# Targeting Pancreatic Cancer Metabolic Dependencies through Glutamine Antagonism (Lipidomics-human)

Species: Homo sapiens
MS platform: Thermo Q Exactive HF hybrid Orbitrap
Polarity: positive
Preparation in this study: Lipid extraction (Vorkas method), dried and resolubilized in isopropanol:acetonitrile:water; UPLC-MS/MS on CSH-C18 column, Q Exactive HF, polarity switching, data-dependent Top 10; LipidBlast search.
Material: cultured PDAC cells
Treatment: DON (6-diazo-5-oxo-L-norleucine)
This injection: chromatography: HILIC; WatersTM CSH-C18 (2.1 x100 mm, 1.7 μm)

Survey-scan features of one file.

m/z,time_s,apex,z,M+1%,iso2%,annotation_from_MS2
86.1113,443,2.2e5,-,-,-,
132.0749,444,7.2e5,1,10,-,
126.0776,446,2.9e5,-,-,-,
134.1062,446,2.8e5,1,7,-,
133.0990,446,2.5e5,-,-,-,
132.1299,447,8.9e5,1,7,-,
86.1118,447,4.0e5,1,5,-,
138.1157,447,3.4e5,-,-,-,
86.0831,447,3.0e5,-,-,-,
86.1115,449,3.9e5,1,5,-,
209.0921,449,2.9e5,1,9,-,
132.0744,451,9.2e5,1,7,-,
86.0825,451,3.8e5,-,-,-,
156.0767,453,6.2e6,1,5,-,
84.0451,453,7.9e5,1,4,-,
85.0291,453,4.8e5,-,-,-,
204.1744,453,4.1e5,1,10,-,
130.0501,454,4.8e6,1,4,1,
204.1230,455,4.9e7,1,10,1,Acetylcarnitine; C9H17NO4 [M+H]+
291.0694,458,4.8e5,-,-,-,
124.0871,458,2.7e5,-,-,-,
137.0458,459,1.2e6,-,-,-,
204.1765,461,4.1e5,1,9,-,
132.1289,462,4.7e5,-,-,-,
132.0756,462,2.3e5,-,-,-,
86.1113,463,3.1e5,-,-,-,
112.0509,465,1.3e6,-,-,-,
280.1498,465,2.5e5,1,15,-,
235.0923,466,3.4e5,-,-,-,
132.0750,468,9.4e5,-,-,-,
366.1864,470,8.5e5,1,14,2,
189.0870,470,2.9e5,-,-,-,
132.1020,471,9.0e7,1,7,-,
86.0971,471,4.7e7,1,0,-,
139.1191,471,1.2e7,1,0,-,
87.1004,471,3.1e6,1,2,-,
273.0479,471,8.5e5,-,-,-,
69.0706,471,7.8e5,1,4,-,
80.0502,471,2.4e5,-,-,-,
133.0990,471,2.2e5,-,-,-,
